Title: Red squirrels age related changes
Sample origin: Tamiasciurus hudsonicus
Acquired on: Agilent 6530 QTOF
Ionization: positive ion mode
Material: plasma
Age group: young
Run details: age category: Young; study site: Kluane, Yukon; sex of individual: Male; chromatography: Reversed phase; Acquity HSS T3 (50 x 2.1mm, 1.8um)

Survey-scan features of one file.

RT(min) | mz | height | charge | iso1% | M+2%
23.41 | 673.529 | 9.5e3 | 1 | 45 | 14
23.41 | 772.551 | 4.5e3 | - | - | -
23.42 | 719.567 | 5.0e3 | 1 | 51 | -
23.42 | 780.554 | 3.9e3 | 1 | 62 | -
23.44 | 615.458 | 4.7e3 | 1 | 46 | 34
23.45 | 419.314 | 4.4e3 | 1 | 32 | -
23.45 | 820.549 | 4.2e3 | - | - | -
23.46 | 577.430 | 5.7e3 | 1 | 44 | -
23.46 | 875.786 | 3.4e3 | 1 | 56 | -
23.47 | 143.031 | 3.5e3 | - | - | -
23.47 | 429.370 | 3.3e3 | - | - | -
23.47 | 571.401 | 3.3e3 | - | - | -
23.48 | 661.529 | 7.6e3 | 1 | 41 | 15
23.49 | 691.538 | 5.2e3 | 1 | 47 | -
23.50 | 319.260 | 7.9e3 | 1 | 22 | 16
23.50 | 796.549 | 4.7e3 | - | - | -
23.50 | 464.386 | 4.5e3 | 2 | 58 | -
23.51 | 718.504 | 1.1e4 | - | - | -
23.52 | 541.354 | 6.9e3 | 1 | 40 | 17
23.52 | 800.580 | 1.5e4 | 1 | 46 | -
23.52 | 369.277 | 1.1e4 | 1 | 25 | -
23.52 | 347.295 | 7.6e3 | - | - | -
23.52 | 616.438 | 5.7e3 | - | - | -
23.52 | 589.445 | 4.0e3 | - | - | -
23.52 | 364.320 | 3.5e3 | - | - | -
23.53 | 390.254 | 8.8e3 | 2 | 42 | -
23.54 | 763.538 | 1.2e4 | 1 | 50 | 17
23.55 | 675.519 | 5.1e3 | 1 | 44 | 22
23.55 | 615.444 | 4.9e3 | - | - | -
23.55 | 839.573 | 4.4e3 | - | - | -
23.55 | 840.577 | 4.1e3 | 1 | 53 | 42
23.55 | 557.451 | 3.8e3 | 1 | 38 | -
23.56 | 99.969 | 1.8e4 | - | - | -
23.56 | 186.981 | 1.7e4 | - | - | -
23.57 | 147.953 | 3.3e3 | - | - | -
23.57 | 599.464 | 1.6e4 | 1 | 43 | -
23.57 | 881.749 | 1.4e4 | - | - | -
23.57 | 608.465 | 6.5e3 | - | - | -
23.57 | 559.472 | 4.1e3 | - | - | -
23.57 | 133.930 | 3.7e3 | - | - | -
23.58 | 101.965 | 7.1e3 | - | - | -
23.58 | 169.984 | 6.0e3 | - | - | -
23.58 | 455.316 | 5.1e3 | 1 | 33 | -
23.58 | 176.953 | 3.6e3 | - | - | -
23.59 | 142.990 | 6.2e3 | - | - | -
23.60 | 167.010 | 4.5e3 | - | - | -
23.60 | 804.605 | 4.4e3 | 1 | 52 | -
23.60 | 903.769 | 3.4e3 | - | - | -
23.61 | 853.726 | 2.1e4 | 1 | 63 | 24
23.61 | 824.577 | 7.8e3 | 1 | 57 | -
23.61 | 874.784 | 7.0e3 | 1 | 61 | -
23.61 | 826.592 | 5.4e3 | 1 | 59 | -
23.61 | 707.566 | 4.9e3 | 1 | 52 | -
23.61 | 445.367 | 4.4e3 | 1 | 40 | -
23.61 | 723.504 | 4.0e3 | - | - | -
23.62 | 485.360 | 1.5e4 | 1 | 35 | -
23.62 | 182.968 | 6.8e3 | - | - | -
23.62 | 174.958 | 5.8e3 | - | - | -
23.62 | 116.986 | 5.4e3 | - | - | -
23.62 | 882.752 | 3.4e3 | - | - | -
23.62 | 579.439 | 1.7e4 | 1 | 43 | -
23.62 | 774.553 | 5.1e3 | - | - | -
23.62 | 595.417 | 4.5e3 | 1 | 43 | -
23.63 | 671.575 | 1.5e4 | 1 | 52 | -
23.63 | 752.523 | 4.6e3 | 1 | 46 | -
23.64 | 524.372 | 5.3e3 | - | - | -
23.64 | 182.630 | 5.0e3 | - | - | -
23.65 | 772.549 | 1.1e4 | - | - | -
23.65 | 323.294 | 1.1e4 | 1 | 25 | -
23.65 | 181.124 | 9.8e3 | 2 | 24 | -
23.65 | 345.277 | 4.8e3 | - | - | -
23.66 | 679.548 | 3.9e3 | 1 | 42 | -
23.67 | 794.533 | 9.1e3 | - | - | -
23.67 | 705.554 | 7.8e3 | 1 | 49 | -
23.67 | 451.288 | 5.5e3 | - | - | -
23.67 | 795.551 | 4.7e3 | - | - | -
23.67 | 357.250 | 1.2e4 | 2 | 37 | -
23.67 | 748.546 | 4.9e3 | - | - | -
23.67 | 727.541 | 4.3e3 | - | - | -
23.67 | 726.558 | 3.8e3 | - | - | -
23.67 | 205.988 | 3.4e3 | - | - | -
23.68 | 747.541 | 5.7e3 | - | - | -
23.69 | 173.961 | 8.3e3 | - | - | -
23.69 | 822.561 | 7.0e3 | 1 | 51 | -
23.69 | 159.982 | 5.6e3 | - | - | -
23.69 | 214.988 | 3.6e3 | - | - | -
23.70 | 145.954 | 2.0e4 | - | - | -
23.70 | 141.960 | 1.3e4 | - | - | -
23.70 | 127.957 | 1.0e4 | - | - | -
23.71 | 140.995 | 1.5e4 | - | - | -
23.71 | 555.370 | 6.6e3 | - | - | -
23.72 | 323.711 | 9.8e3 | 2 | 35 | -
23.72 | 824.563 | 4.0e3 | - | - | -
23.72 | 539.377 | 6.0e3 | - | - | -
23.72 | 453.337 | 3.5e3 | - | - | -
23.73 | 765.550 | 5.8e3 | - | - | -
23.73 | 138.972 | 4.2e3 | - | - | -
23.73 | 126.985 | 3.6e3 | - | - | -
23.75 | 750.509 | 2.1e4 | 1 | 45 | -
23.75 | 383.740 | 4.1e3 | - | - | -
23.76 | 820.547 | 7.9e3 | 1 | 51 | -
23.76 | 380.245 | 4.6e3 | 1 | 25 | -
23.76 | 824.573 | 4.4e3 | - | - | -
23.76 | 720.528 | 3.6e3 | - | - | -
23.77 | 370.257 | 2.2e4 | 2 | 47 | -
23.77 | 379.245 | 8.2e3 | 2 | 54 | -
23.77 | 759.017 | 3.9e3 | 2 | 102 | -
23.77 | 798.554 | 1.0e4 | 1 | 48 | -
23.77 | 497.363 | 6.3e3 | 1 | 35 | 18
23.77 | 641.408 | 5.6e3 | 1 | 40 | 20
23.78 | 613.247 | 9.0e3 | 1 | 42 | 15
23.78 | 500.314 | 6.1e3 | 1 | 34 | -
23.78 | 417.734 | 5.3e3 | 2 | 55 | -
23.78 | 759.523 | 4.1e3 | 2 | 51 | -
23.78 | 798.011 | 4.0e3 | - | - | -
23.78 | 919.468 | 3.3e3 | 1 | 73 | 34
23.79 | 766.542 | 5.9e3 | 1 | 51 | -
23.79 | 858.484 | 5.9e3 | 1 | 66 | 58
23.79 | 880.469 | 3.8e3 | 1 | 58 | 57
23.80 | 380.265 | 5.8e3 | - | - | -
23.80 | 406.759 | 5.1e3 | 2 | 59 | -
23.80 | 868.506 | 5.1e3 | 1 | 64 | -
23.80 | 848.575 | 4.0e3 | - | - | -
23.80 | 788.521 | 3.7e3 | 1 | 64 | -
23.81 | 721.585 | 2.0e4 | 1 | 44 | -
23.81 | 743.568 | 1.5e4 | 1 | 46 | 16
23.83 | 700.530 | 3.8e3 | - | - | -
23.84 | 853.726 | 1.5e4 | 1 | 65 | 26
23.84 | 601.483 | 5.6e3 | 1 | 43 | -
23.84 | 749.554 | 5.1e3 | - | - | -
23.84 | 750.539 | 5.1e3 | 1 | 55 | -
23.84 | 677.557 | 5.0e3 | 1 | 49 | -
23.84 | 599.437 | 4.2e3 | - | - | -
23.85 | 728.557 | 6.0e3 | - | - | -
23.85 | 603.884 | 3.2e3 | - | - | -
23.86 | 739.563 | 5.5e3 | - | - | -
23.86 | 785.518 | 4.5e3 | - | - | -
23.86 | 705.575 | 3.8e3 | 1 | 58 | -
23.86 | 761.545 | 3.7e3 | - | - | -
23.86 | 740.557 | 3.4e3 | - | - | -
23.86 | 792.540 | 3.2e3 | - | - | -
23.87 | 719.571 | 1.9e4 | 1 | 46 | -
23.87 | 756.544 | 1.9e4 | 1 | 23 | 14
23.87 | 741.548 | 1.0e4 | - | - | -
23.87 | 909.546 | 9.3e3 | 1 | 58 | 22
23.87 | 625.907 | 9.1e3 | 2 | 78 | -
23.87 | 801.031 | 8.6e3 | 1 | 41 | -
23.87 | 369.352 | 8.1e3 | 1 | 33 | -
23.87 | 995.669 | 7.4e3 | 2 | 140 | -
23.87 | 413.267 | 7.0e3 | 1 | 31 | -
23.87 | 762.555 | 6.7e3 | - | - | -
23.87 | 568.381 | 6.7e3 | 2 | 68 | -
23.87 | 787.538 | 5.0e3 | - | - | -
23.87 | 453.335 | 4.9e3 | 1 | 32 | -
23.87 | 708.530 | 4.8e3 | 2 | 83 | -
23.87 | 763.546 | 4.7e3 | - | - | -
23.87 | 824.569 | 4.6e3 | - | - | -
23.87 | 787.023 | 4.3e3 | 1 | 78 | 62
23.87 | 788.543 | 4.1e3 | - | - | -
23.87 | 279.159 | 4.0e3 | - | - | -
23.87 | 760.538 | 3.8e3 | - | - | -
23.87 | 786.558 | 3.7e3 | - | - | -
23.87 | 167.026 | 3.6e3 | - | - | -
23.87 | 844.515 | 3.6e3 | 1 | 68 | -
23.87 | 807.535 | 3.3e3 | - | - | -
23.87 | 755.029 | 1.3e4 | 1 | 38 | 14
23.87 | 581.454 | 9.8e3 | 1 | 44 | -
23.87 | 481.369 | 5.6e3 | - | - | -
23.87 | 738.543 | 5.4e3 | - | - | -
23.87 | 823.565 | 4.0e3 | - | - | -
23.87 | 787.014 | 3.8e3 | - | - | -
23.87 | 764.528 | 3.7e3 | - | - | -
23.87 | 677.545 | 3.4e3 | - | - | -
23.87 | 773.538 | 3.4e3 | - | - | -
23.87 | 591.884 | 3.2e3 | - | - | -
23.88 | 364.258 | 7.5e3 | 2 | 49 | -
23.88 | 559.897 | 5.9e3 | - | - | -
23.90 | 429.374 | 1.9e4 | 1 | 33 | -
23.90 | 727.572 | 1.7e4 | 1 | 50 | 15
23.90 | 627.534 | 8.5e3 | 1 | 46 | -
23.90 | 676.530 | 5.0e3 | - | - | -
23.90 | 396.746 | 4.7e3 | 2 | 60 | -
23.91 | 189.638 | 2.0e4 | 2 | 23 | -
23.91 | 299.295 | 7.2e3 | 1 | 22 | -
23.91 | 169.125 | 6.4e3 | - | - | -
23.91 | 318.269 | 6.1e3 | 2 | 49 | -
23.91 | 585.362 | 4.8e3 | - | - | -
23.91 | 726.543 | 3.7e3 | - | - | -
23.92 | 293.179 | 1.1e4 | 2 | 38 | -
23.92 | 425.340 | 1.0e4 | 1 | 30 | -
23.92 | 592.461 | 8.6e3 | 1 | 39 | 15
23.92 | 322.678 | 7.1e3 | 2 | 46 | -
23.92 | 442.323 | 7.0e3 | 1 | 20 | -
23.92 | 620.491 | 6.4e3 | - | - | -
23.92 | 566.874 | 5.1e3 | - | - | -
23.92 | 323.678 | 3.6e3 | - | - | -
23.92 | 649.333 | 3.9e3 | 1 | 39 | 50
23.92 | 313.690 | 3.4e3 | 2 | 54 | -
23.92 | 831.576 | 3.3e3 | - | - | -
23.93 | 604.498 | 1.3e4 | 1 | 40 | -
